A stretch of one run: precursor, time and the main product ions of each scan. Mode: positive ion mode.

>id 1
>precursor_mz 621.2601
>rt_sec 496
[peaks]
236.1437 [50]
252.1355 [143]
281.0678 [53]
284.0544 [60]
285.0605 [53]
310.0674 [77]
310.1075 [205]
321.1446 [312]
322.1066 [68]
323.0792 [81]
324.0840 [109]
338.1004 [383]
339.1059 [129]
340.1160 [450]
341.1258 [51]
390.0992 [55]
420.1478 [237]
621.2596 [999]
//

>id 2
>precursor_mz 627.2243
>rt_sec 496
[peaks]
184.1099 [54]
219.0950 [67]
232.0996 [174]
247.0870 [169]
248.0953 [354]
267.0512 [59]
289.1212 [999]
290.1256 [219]
291.1248 [42]
325.1266 [58]
327.1566 [89]
338.0994 [122]
339.1059 [222]
341.1315 [51]
342.1283 [45]
558.2910 [43]
624.1947 [47]
624.2813 [215]
//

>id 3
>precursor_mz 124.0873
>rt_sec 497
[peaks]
79.0180 [101]
124.0878 [999]
//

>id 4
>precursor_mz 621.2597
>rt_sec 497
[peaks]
209.0890 [57]
252.1355 [127]
281.0365 [53]
297.1009 [53]
310.1091 [195]
311.1222 [54]
321.1472 [999]
322.1494 [248]
324.0821 [55]
325.0884 [51]
327.1616 [107]
338.1022 [316]
339.1049 [70]
340.1165 [181]
475.9872 [55]
577.1976 [127]
578.2287 [57]
621.2524 [356]
//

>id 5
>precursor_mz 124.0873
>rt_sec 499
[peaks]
84.0518 [75]
84.9589 [112]
99.9495 [51]
115.9627 [41]
124.0890 [999]
//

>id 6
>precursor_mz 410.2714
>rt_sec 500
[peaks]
86.0237 [38]
121.0289 [130]
146.0626 [36]
164.0701 [164]
180.0654 [575]
181.0703 [53]
246.0833 [41]
248.1237 [49]
308.0784 [68]
327.1041 [48]
343.1953 [31]
346.1390 [37]
349.1473 [47]
364.1637 [45]
373.1485 [36]
384.6651 [125]
385.1559 [69]
410.2675 [999]
//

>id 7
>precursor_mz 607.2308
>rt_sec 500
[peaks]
233.0809 [69]
271.0962 [96]
275.0904 [92]
281.0781 [959]
282.0746 [150]
299.0912 [302]
300.0934 [75]
302.0805 [69]
323.1085 [62]
349.1420 [999]
350.1402 [250]
365.1404 [77]
367.1486 [302]
368.1493 [65]
369.1671 [60]
504.1768 [65]
505.1735 [73]
607.2376 [154]
//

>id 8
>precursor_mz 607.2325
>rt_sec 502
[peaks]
204.8185 [60]
215.0300 [48]
271.0900 [48]
281.0803 [999]
282.0846 [107]
299.0857 [402]
300.0907 [122]
304.0811 [60]
349.1401 [820]
350.1425 [306]
367.1519 [202]
368.1434 [69]
505.1598 [98]
505.2332 [68]
582.0883 [48]
590.7595 [50]
604.3601 [48]
604.7202 [50]
//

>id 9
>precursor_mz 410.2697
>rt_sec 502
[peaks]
86.0238 [27]
121.0281 [235]
150.0004 [21]
164.0678 [71]
180.0659 [623]
181.0668 [76]
216.1001 [31]
232.9153 [23]
246.0845 [37]
248.1297 [68]
249.1246 [32]
328.1151 [22]
342.2069 [88]
345.2289 [23]
349.1419 [35]
375.6540 [35]
384.6620 [34]
410.2699 [999]
//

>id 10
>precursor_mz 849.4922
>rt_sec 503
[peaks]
127.9177 [72]
256.9662 [67]
346.2431 [84]
348.1998 [74]
349.1404 [196]
435.1914 [78]
468.6574 [88]
495.9209 [67]
523.2875 [95]
523.3409 [999]
524.3472 [280]
526.1813 [74]
593.3835 [84]
702.9963 [69]
708.2753 [72]
728.8929 [80]
808.0102 [109]
847.5253 [76]
//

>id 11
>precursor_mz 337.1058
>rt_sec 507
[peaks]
89.0342 [62]
92.9476 [68]
117.0681 [58]
140.0686 [50]
147.1229 [58]
151.0974 [308]
207.1080 [68]
229.0905 [50]
290.9091 [66]
294.1158 [68]
319.1635 [62]
319.2449 [56]
319.2882 [353]
320.2548 [54]
324.0915 [126]
335.1689 [83]
335.2185 [87]
337.1051 [999]
//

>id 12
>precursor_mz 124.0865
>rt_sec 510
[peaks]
124.0398 [130]
124.0876 [999]
//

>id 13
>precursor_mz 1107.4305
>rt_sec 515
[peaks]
237.0190 [53]
250.1585 [39]
273.0719 [38]
286.0697 [415]
287.0760 [99]
288.0865 [146]
310.1075 [43]
312.1331 [39]
338.0987 [127]
339.1049 [81]
481.3739 [41]
535.2211 [168]
536.2260 [65]
553.2324 [849]
554.2216 [999]
555.2189 [335]
556.2178 [104]
556.2562 [49]
//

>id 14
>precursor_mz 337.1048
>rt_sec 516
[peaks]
87.0452 [66]
90.9779 [52]
148.1284 [52]
154.1280 [46]
182.9914 [62]
206.9720 [70]
226.9947 [68]
230.8550 [54]
287.0685 [46]
298.1229 [58]
305.6662 [54]
306.0891 [44]
315.1140 [80]
318.6677 [54]
320.0505 [44]
330.0308 [46]
335.1640 [455]
337.1032 [999]
//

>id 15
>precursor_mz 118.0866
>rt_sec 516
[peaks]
102.9520 [48]
118.0861 [999]
//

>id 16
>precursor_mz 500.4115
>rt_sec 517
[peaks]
134.0756 [45]
161.1340 [62]
173.1368 [50]
187.1497 [88]
189.0638 [70]
215.1822 [58]
217.0485 [71]
229.1971 [134]
243.1050 [71]
249.1627 [64]
258.0789 [54]
259.0939 [51]
277.1746 [45]
313.1397 [78]
381.2699 [48]
441.3673 [87]
483.3585 [64]
500.4079 [999]
//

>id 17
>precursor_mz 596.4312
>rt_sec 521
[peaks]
83.0494 [51]
100.0765 [31]
147.1160 [25]
157.1018 [22]
183.1180 [29]
188.1575 [23]
215.1406 [36]
281.1956 [27]
282.2001 [23]
313.1423 [74]
335.2769 [40]
363.2730 [47]
417.3149 [34]
476.3413 [28]
493.3279 [92]
537.3965 [229]
538.4047 [154]
596.4292 [999]
//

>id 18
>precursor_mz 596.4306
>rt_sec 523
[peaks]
83.0495 [39]
119.0842 [25]
133.1010 [26]
143.0903 [39]
173.1362 [24]
197.1291 [31]
201.1641 [30]
266.1499 [34]
284.1679 [41]
319.2441 [46]
337.2474 [39]
417.3183 [28]
435.3313 [55]
493.3338 [55]
537.3961 [208]
538.3979 [69]
575.3304 [24]
596.4286 [999]
//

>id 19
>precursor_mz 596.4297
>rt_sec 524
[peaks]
83.0489 [18]
181.0886 [50]
196.1105 [87]
224.1037 [20]
257.0822 [23]
266.1552 [87]
267.1576 [16]
284.1646 [58]
285.1684 [35]
313.1424 [74]
337.2560 [21]
381.2812 [17]
476.3501 [19]
493.3271 [35]
537.3961 [132]
538.3983 [53]
591.3278 [16]
596.4289 [999]
//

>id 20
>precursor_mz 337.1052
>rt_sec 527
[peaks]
132.9803 [53]
157.0622 [53]
159.1145 [73]
173.0266 [65]
189.1676 [67]
201.1654 [67]
247.2284 [60]
272.1454 [64]
280.1556 [60]
310.0725 [53]
314.6815 [62]
315.1501 [64]
315.1759 [169]
324.1693 [64]
324.2016 [69]
335.1241 [84]
335.2899 [56]
337.1060 [999]
//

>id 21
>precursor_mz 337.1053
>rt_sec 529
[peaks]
147.1221 [63]
177.0457 [46]
187.1429 [53]
189.1796 [65]
202.0451 [54]
229.0802 [49]
232.0898 [67]
273.1444 [54]
282.1563 [60]
296.1880 [47]
306.1856 [82]
306.3607 [56]
315.0870 [49]
315.1667 [121]
315.6693 [60]
316.1909 [68]
335.2100 [65]
337.1074 [999]
//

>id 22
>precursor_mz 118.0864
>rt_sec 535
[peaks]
112.9549 [59]
118.0864 [999]
//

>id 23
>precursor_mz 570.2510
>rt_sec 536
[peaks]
222.1413 [45]
242.0446 [49]
243.0589 [46]
258.0807 [96]
282.0773 [74]
286.0749 [93]
287.0821 [52]
326.1410 [590]
327.1395 [109]
343.2202 [48]
345.2509 [150]
354.1375 [489]
355.1329 [134]
485.1895 [49]
502.1788 [56]
515.1957 [64]
568.2198 [55]
570.2490 [999]
//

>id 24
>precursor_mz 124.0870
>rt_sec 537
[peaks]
84.9611 [128]
124.0866 [999]
//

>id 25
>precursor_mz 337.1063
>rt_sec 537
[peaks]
97.0639 [65]
98.9693 [62]
116.9828 [62]
165.0247 [77]
203.0182 [90]
207.0882 [80]
223.0345 [75]
229.0419 [67]
239.0622 [67]
242.9823 [72]
243.0659 [83]
249.1028 [65]
256.0585 [80]
280.0855 [72]
293.1010 [111]
332.1057 [70]
335.1522 [75]
337.1016 [999]
//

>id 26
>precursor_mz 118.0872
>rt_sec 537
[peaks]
94.9431 [103]
118.0869 [999]
//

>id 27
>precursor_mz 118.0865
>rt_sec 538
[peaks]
94.9418 [102]
118.0855 [999]
//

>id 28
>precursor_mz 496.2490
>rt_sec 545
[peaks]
178.0755 [139]
196.1133 [175]
220.1112 [242]
222.1194 [170]
222.2018 [175]
235.1389 [152]
250.1542 [179]
251.1687 [327]
252.1785 [484]
253.1716 [143]
257.0833 [999]
258.0825 [336]
300.9799 [143]
313.1439 [282]
318.0056 [134]
411.8188 [170]
493.2926 [318]
496.2477 [439]
//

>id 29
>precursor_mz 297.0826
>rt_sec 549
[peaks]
111.0790 [60]
123.9708 [60]
175.0415 [149]
184.0621 [56]
197.1303 [65]
226.0465 [131]
231.1054 [82]
248.9948 [71]
256.2640 [999]
257.2392 [56]
257.2675 [121]
265.0244 [125]
266.9982 [95]
281.0514 [80]
281.0816 [67]
283.0319 [293]
285.0121 [62]
285.0383 [67]
//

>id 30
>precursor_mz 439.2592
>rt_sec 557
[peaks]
201.0473 [171]
203.1673 [176]
239.1567 [166]
247.1711 [181]
298.1234 [196]
313.1411 [264]
314.1412 [230]
332.1178 [700]
334.1244 [240]
335.1196 [191]
341.1213 [999]
342.1277 [416]
350.1293 [666]
374.0542 [191]
381.2077 [313]
394.8098 [206]
400.6773 [171]
418.1962 [171]
//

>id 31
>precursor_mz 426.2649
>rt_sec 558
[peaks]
201.0553 [30]
203.0355 [25]
215.0305 [21]
217.0470 [38]
229.0470 [23]
229.0894 [35]
244.1055 [27]
245.0803 [22]
257.0811 [192]
271.0980 [107]
313.1432 [999]
314.1430 [134]
339.1136 [22]
381.2065 [509]
382.2066 [96]
//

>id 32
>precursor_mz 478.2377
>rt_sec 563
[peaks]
175.0388 [34]
196.1095 [26]
213.0548 [45]
220.1131 [58]
221.1169 [23]
234.1257 [92]
235.1345 [115]
236.1389 [24]
246.1256 [22]
248.1423 [23]
250.1588 [999]
251.1618 [165]
252.1748 [54]
316.2045 [69]
380.1245 [21]
406.1439 [21]
422.1748 [47]
478.2359 [321]
//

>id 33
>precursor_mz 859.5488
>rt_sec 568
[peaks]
313.1493 [30]
319.1009 [26]
334.1198 [172]
335.1274 [191]
336.1282 [72]
337.1099 [22]
352.1326 [20]
403.1883 [999]
404.1922 [227]
444.2165 [26]
479.3554 [86]
480.3539 [21]
597.4030 [22]
//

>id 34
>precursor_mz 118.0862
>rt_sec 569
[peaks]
94.9446 [84]
118.0858 [999]
//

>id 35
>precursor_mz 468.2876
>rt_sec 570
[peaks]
181.0919 [132]
182.0950 [74]
184.1134 [36]
194.1005 [38]
196.1129 [386]
197.1203 [56]
213.1273 [33]
238.1506 [34]
248.1491 [37]
252.1765 [999]
253.1773 [216]
318.2316 [35]
399.1960 [40]
399.2215 [48]
400.2235 [32]
412.2301 [282]
413.2301 [48]
468.2910 [426]
//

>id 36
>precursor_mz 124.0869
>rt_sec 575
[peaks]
83.0611 [50]
124.0860 [999]
//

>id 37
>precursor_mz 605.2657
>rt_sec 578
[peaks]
194.0945 [29]
234.1293 [53]
249.1522 [29]
250.1591 [145]
267.0506 [34]
280.0665 [25]
284.0519 [29]
310.1072 [321]
311.1119 [62]
338.0387 [27]
338.1025 [876]
339.1036 [125]
340.1175 [168]
531.2452 [26]
587.2546 [252]
588.2574 [121]
591.2717 [27]
605.2645 [999]
//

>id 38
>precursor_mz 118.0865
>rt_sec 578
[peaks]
96.9944 [97]
118.0873 [999]
//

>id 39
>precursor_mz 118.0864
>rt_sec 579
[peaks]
76.9352 [28]
118.0863 [999]
//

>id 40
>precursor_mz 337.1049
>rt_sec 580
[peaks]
103.0748 [65]
125.1280 [63]
133.1068 [39]
140.0273 [82]
196.1138 [67]
205.0046 [56]
215.0549 [41]
255.0577 [28]
261.0147 [65]
266.8994 [61]
288.8846 [30]
305.0129 [43]
310.0666 [54]
310.8589 [52]
315.1212 [32]
316.0433 [67]
316.9005 [26]
337.1026 [999]
//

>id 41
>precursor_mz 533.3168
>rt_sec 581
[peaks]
220.1124 [58]
234.1278 [77]
235.1359 [107]
250.1597 [999]
251.1631 [166]
445.2634 [25]
533.3182 [42]
//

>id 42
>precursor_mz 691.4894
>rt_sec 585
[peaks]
214.1236 [20]
354.2329 [236]
354.7354 [164]
355.2383 [58]
357.2399 [999]
358.2435 [191]
359.2429 [23]
521.3545 [36]
521.8647 [44]
//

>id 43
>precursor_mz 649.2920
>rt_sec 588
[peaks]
196.1064 [91]
223.2021 [51]
233.0860 [69]
265.1450 [54]
266.1560 [91]
280.1681 [163]
281.1713 [56]
284.0578 [91]
324.0861 [88]
338.1035 [199]
339.1083 [141]
340.1173 [370]
341.1260 [84]
390.0931 [59]
420.1463 [167]
421.1479 [49]
647.2631 [53]
649.2900 [999]
//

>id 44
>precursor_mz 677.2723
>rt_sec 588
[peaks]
107.0684 [79]
191.1057 [85]
209.1204 [77]
257.0451 [91]
345.2329 [139]
353.9672 [77]
358.2406 [77]
369.2555 [94]
397.0300 [77]
403.1855 [999]
404.1823 [167]
404.8065 [97]
431.9209 [85]
469.3422 [136]
510.0615 [97]
545.2130 [91]
617.0021 [94]
677.2682 [679]
//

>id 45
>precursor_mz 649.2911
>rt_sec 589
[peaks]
264.1417 [52]
266.1531 [98]
280.1708 [71]
284.0579 [84]
310.0711 [100]
310.1034 [157]
311.1163 [70]
323.0803 [83]
324.0815 [76]
337.0930 [52]
338.1047 [146]
339.1096 [130]
340.1203 [170]
390.1031 [120]
420.1425 [113]
466.1847 [52]
547.2290 [54]
649.2927 [999]
//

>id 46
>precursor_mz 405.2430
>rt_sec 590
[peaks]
81.0693 [110]
95.0859 [190]
152.0696 [77]
163.1477 [149]
189.0550 [559]
190.0347 [79]
203.0643 [115]
214.8224 [102]
220.1109 [82]
226.8049 [108]
243.1019 [182]
269.1180 [102]
281.1209 [113]
309.1467 [82]
400.1924 [90]
403.1887 [999]
403.2635 [77]
405.2422 [271]
//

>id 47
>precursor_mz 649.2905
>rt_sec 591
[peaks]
75.0421 [184]
213.0552 [335]
244.0536 [209]
249.1154 [218]
254.1154 [291]
266.1539 [189]
280.0623 [170]
310.1104 [330]
338.1008 [344]
340.1208 [369]
362.1019 [213]
381.2136 [189]
403.1872 [199]
420.1385 [189]
555.6984 [189]
577.3268 [165]
603.2462 [325]
649.2830 [999]
//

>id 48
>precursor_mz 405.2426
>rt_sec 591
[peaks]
119.0837 [57]
131.0507 [145]
163.1488 [161]
189.0553 [560]
215.0704 [54]
243.0987 [135]
245.1262 [77]
255.1014 [519]
256.1082 [83]
257.1111 [52]
269.1184 [235]
281.1216 [89]
283.1367 [91]
294.1205 [60]
311.1645 [121]
337.1864 [55]
403.1905 [999]
405.2417 [383]
//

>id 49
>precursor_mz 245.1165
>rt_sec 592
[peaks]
119.0874 [176]
128.0594 [109]
131.0454 [143]
156.0934 [168]
160.0491 [92]
161.9803 [218]
171.0787 [143]
185.0487 [185]
189.0547 [999]
192.0588 [201]
201.1332 [269]
202.0912 [109]
202.8914 [143]
212.1422 [453]
213.0778 [243]
219.0621 [277]
//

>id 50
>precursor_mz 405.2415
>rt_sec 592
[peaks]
113.9178 [127]
131.0527 [183]
135.1197 [116]
163.1459 [119]
189.0557 [534]
190.0589 [108]
203.0685 [205]
229.0853 [130]
243.0661 [113]
244.1114 [119]
255.1010 [717]
257.1117 [160]
269.1181 [133]
281.1224 [147]
283.1345 [152]
311.1662 [133]
365.1746 [113]
403.1884 [999]
//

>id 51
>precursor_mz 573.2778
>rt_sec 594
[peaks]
86.0991 [55]
203.0875 [32]
206.0965 [40]
219.1009 [31]
220.1137 [82]
234.1262 [105]
235.1336 [138]
236.1424 [46]
250.1592 [999]
251.1626 [137]
294.0804 [40]
308.0882 [68]
316.2118 [31]
324.1239 [87]
345.2414 [29]
349.1343 [32]
518.8548 [29]
573.2761 [63]
//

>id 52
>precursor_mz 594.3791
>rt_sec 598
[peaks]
175.0393 [120]
185.1146 [40]
203.0721 [61]
232.9289 [45]
245.0844 [72]
250.1633 [43]
308.1344 [61]
309.1923 [40]
354.7097 [57]
410.7579 [46]
415.7295 [48]
460.2221 [48]
498.1376 [41]
505.2343 [55]
533.2656 [88]
572.3514 [45]
580.3828 [128]
594.3793 [999]
//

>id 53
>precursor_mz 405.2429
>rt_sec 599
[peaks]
131.0510 [237]
135.1089 [87]
163.1492 [158]
175.0347 [89]
189.0279 [119]
189.0548 [772]
190.0587 [214]
203.0682 [140]
213.0526 [142]
229.0844 [139]
243.1029 [273]
255.1011 [999]
269.1172 [370]
270.1119 [133]
271.1318 [85]
281.1129 [146]
295.1312 [170]
405.2392 [220]
//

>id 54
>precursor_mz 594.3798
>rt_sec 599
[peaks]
86.0985 [43]
121.0441 [54]
199.1899 [43]
203.0705 [119]
217.1905 [70]
345.2501 [60]
359.2297 [50]
368.7065 [42]
427.2243 [42]
446.7625 [53]
493.2727 [49]
528.8328 [53]
530.2354 [43]
546.8866 [43]
586.8849 [43]
591.3268 [80]
592.3378 [52]
594.3752 [999]
//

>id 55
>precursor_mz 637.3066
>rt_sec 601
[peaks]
105.0334 [202]
147.1165 [113]
166.0520 [104]
175.0414 [101]
203.0731 [86]
239.0518 [141]
254.1170 [264]
257.0876 [89]
328.1997 [109]
337.0227 [316]
381.2127 [239]
393.0851 [281]
396.2602 [291]
518.4150 [99]
525.1837 [205]
581.2396 [637]
582.2484 [183]
637.3123 [999]
//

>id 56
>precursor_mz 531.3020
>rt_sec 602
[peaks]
196.1101 [186]
208.1140 [110]
220.1154 [173]
234.1228 [110]
235.1291 [212]
250.1602 [999]
251.1658 [206]
252.1744 [244]
314.1964 [124]
363.1911 [128]
372.1613 [126]
374.1756 [118]
375.1801 [105]
387.1861 [134]
443.2478 [508]
444.2401 [148]
445.2687 [161]
531.3009 [626]
//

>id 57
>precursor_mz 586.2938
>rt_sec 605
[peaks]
197.0961 [45]
218.1228 [47]
229.0955 [67]
234.1172 [50]
250.1653 [49]
263.9058 [45]
268.1421 [50]
272.0967 [45]
287.1260 [49]
288.0750 [67]
289.0932 [49]
322.1120 [47]
335.1225 [128]
572.4509 [54]
583.2639 [60]
583.8899 [47]
584.2916 [47]
586.2874 [999]
//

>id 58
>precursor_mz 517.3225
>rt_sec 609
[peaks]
157.0804 [29]
175.0271 [42]
194.0874 [30]
212.0731 [40]
218.0938 [30]
220.1083 [70]
221.1179 [33]
234.1289 [188]
235.1328 [72]
236.1429 [40]
250.1595 [999]
251.1630 [141]
252.1677 [28]
260.1406 [30]
361.1711 [28]
400.2845 [35]
499.3051 [29]
517.3257 [81]
//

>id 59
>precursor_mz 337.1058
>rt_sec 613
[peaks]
135.1164 [58]
178.9944 [49]
265.1390 [81]
276.2674 [42]
296.0853 [71]
296.3139 [61]
297.0432 [81]
308.8355 [103]
308.8664 [78]
317.2540 [42]
319.2848 [45]
332.8434 [87]
335.1889 [110]
335.2191 [55]
335.2560 [55]
337.1074 [999]
//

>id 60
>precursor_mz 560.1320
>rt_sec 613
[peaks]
223.0641 [21]
224.0635 [73]
225.0528 [41]
226.0587 [32]
227.0357 [25]
228.0459 [27]
287.0060 [32]
299.0724 [25]
300.0607 [25]
301.0602 [34]
356.0706 [38]
357.0701 [39]
358.0657 [52]
372.1026 [42]
373.0977 [121]
374.0992 [127]
375.0912 [44]
560.1316 [999]
//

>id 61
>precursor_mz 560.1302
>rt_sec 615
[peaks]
191.0186 [69]
223.0697 [68]
225.0486 [68]
226.0433 [77]
227.0400 [64]
282.0501 [60]
285.0280 [79]
286.0158 [75]
301.0561 [106]
373.1070 [173]
374.0974 [108]
375.0956 [79]
450.2816 [68]
517.3309 [80]
530.0822 [68]
543.4589 [58]
557.4058 [68]
560.1309 [999]
//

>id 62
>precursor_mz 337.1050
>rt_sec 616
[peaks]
81.0669 [61]
93.0687 [51]
109.9933 [47]
125.1315 [51]
155.0662 [44]
155.1087 [77]
184.8695 [40]
200.1406 [58]
201.0384 [40]
225.0547 [40]
251.9110 [54]
263.0020 [82]
281.0775 [40]
284.0597 [70]
310.0787 [51]
310.8457 [49]
335.2404 [65]
337.1074 [999]
//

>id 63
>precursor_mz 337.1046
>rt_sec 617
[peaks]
80.9484 [52]
137.0599 [54]
159.0438 [56]
179.1103 [36]
182.1128 [32]
196.0277 [36]
207.1480 [42]
215.0421 [46]
233.8771 [52]
243.0535 [38]
249.1783 [46]
259.0495 [40]
269.1117 [40]
272.0507 [54]
288.8804 [48]
293.2446 [36]
319.1646 [34]
337.1019 [999]
//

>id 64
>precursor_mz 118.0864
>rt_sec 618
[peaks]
85.9454 [62]
118.0849 [999]
//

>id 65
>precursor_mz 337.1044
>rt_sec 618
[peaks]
132.9803 [71]
143.9881 [63]
150.0402 [33]
153.1585 [66]
201.1608 [60]
203.0241 [44]
205.1614 [74]
217.1134 [49]
225.0925 [58]
238.0904 [74]
254.8470 [38]
257.9198 [77]
312.9900 [33]
334.9619 [58]
337.1034 [999]
//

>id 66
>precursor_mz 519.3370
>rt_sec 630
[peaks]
179.9709 [71]
180.0815 [69]
181.0914 [197]
196.1127 [98]
237.1422 [69]
248.1502 [84]
250.1557 [123]
251.1619 [86]
252.1755 [999]
253.1749 [123]
411.1283 [71]
421.2752 [69]
445.2678 [69]
446.8141 [71]
471.9441 [84]
475.3029 [66]
501.2850 [103]
513.7725 [76]
//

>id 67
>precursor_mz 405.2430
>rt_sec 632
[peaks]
121.1027 [23]
133.9716 [25]
183.0789 [24]
194.9294 [29]
211.0756 [32]
215.0659 [23]
216.0137 [23]
227.0751 [38]
234.0740 [34]
235.0869 [34]
241.0920 [23]
243.1023 [165]
244.1058 [54]
315.9944 [24]
374.2202 [32]
403.1866 [44]
403.2209 [27]
405.2409 [999]
//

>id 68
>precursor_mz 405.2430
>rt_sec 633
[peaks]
147.1165 [47]
176.0546 [53]
187.0321 [55]
197.0666 [55]
200.0491 [42]
209.1959 [70]
211.0753 [111]
227.0701 [70]
228.8646 [44]
243.1010 [297]
244.1063 [63]
255.2112 [58]
259.0927 [49]
289.1427 [44]
335.1293 [53]
399.8829 [44]
403.6816 [46]
405.2427 [999]
//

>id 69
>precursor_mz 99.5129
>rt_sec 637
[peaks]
97.0099 [729]
97.5099 [149]
98.0090 [209]
99.5127 [999]
//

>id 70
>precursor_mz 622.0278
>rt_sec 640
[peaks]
115.0404 [142]
125.9920 [115]
199.0796 [107]
216.0759 [115]
230.9259 [107]
248.1654 [126]
278.8625 [103]
300.9212 [166]
311.1273 [118]
331.9539 [115]
382.2144 [115]
393.9712 [134]
408.6561 [107]
418.7782 [130]
426.0007 [99]
558.0369 [126]
614.8457 [111]
622.0291 [999]
//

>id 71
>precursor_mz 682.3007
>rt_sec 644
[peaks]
203.0388 [28]
233.0489 [26]
258.0788 [32]
287.0791 [64]
288.0965 [29]
300.0905 [70]
301.0898 [50]
302.1032 [235]
303.1053 [45]
328.0804 [27]
354.1006 [29]
354.1256 [29]
368.1564 [30]
598.2026 [36]
613.2075 [30]
613.2355 [28]
656.9756 [28]
682.3013 [999]
//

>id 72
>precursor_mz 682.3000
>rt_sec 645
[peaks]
153.0355 [36]
286.0639 [30]
287.0751 [60]
296.0500 [34]
297.1078 [46]
300.0869 [57]
302.1049 [260]
312.0914 [42]
313.1432 [47]
339.1026 [34]
365.1693 [72]
368.1524 [107]
369.1503 [31]
433.0348 [30]
558.1836 [34]
613.2292 [70]
627.2532 [30]
682.3013 [999]
//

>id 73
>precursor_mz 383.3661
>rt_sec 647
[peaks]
95.0842 [268]
119.0871 [146]
147.1169 [213]
148.1207 [111]
149.0958 [111]
158.9289 [118]
179.1591 [111]
202.0504 [126]
215.0654 [114]
257.0811 [146]
258.0720 [138]
260.1115 [130]
313.1416 [509]
314.1460 [324]
334.1786 [114]
381.1296 [114]
381.2024 [272]
383.3624 [999]
//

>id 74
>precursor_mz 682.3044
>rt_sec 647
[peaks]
175.1456 [109]
237.0515 [132]
246.9873 [117]
252.1729 [109]
258.1082 [109]
286.0474 [124]
295.9048 [117]
300.0842 [257]
302.0991 [159]
303.1000 [171]
324.0821 [124]
368.1133 [113]
368.1489 [155]
410.8579 [128]
462.0939 [109]
647.5833 [148]
664.3519 [117]
682.3024 [999]
//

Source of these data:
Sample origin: Citrus sinensis
Mass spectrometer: maXis 4G
Preparation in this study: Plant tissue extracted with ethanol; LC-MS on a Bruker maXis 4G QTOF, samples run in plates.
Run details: strain: Valencia; health: Unclassified; material: Roots; genotype: rootstock: Swingle; hlb disease rating: 2
Data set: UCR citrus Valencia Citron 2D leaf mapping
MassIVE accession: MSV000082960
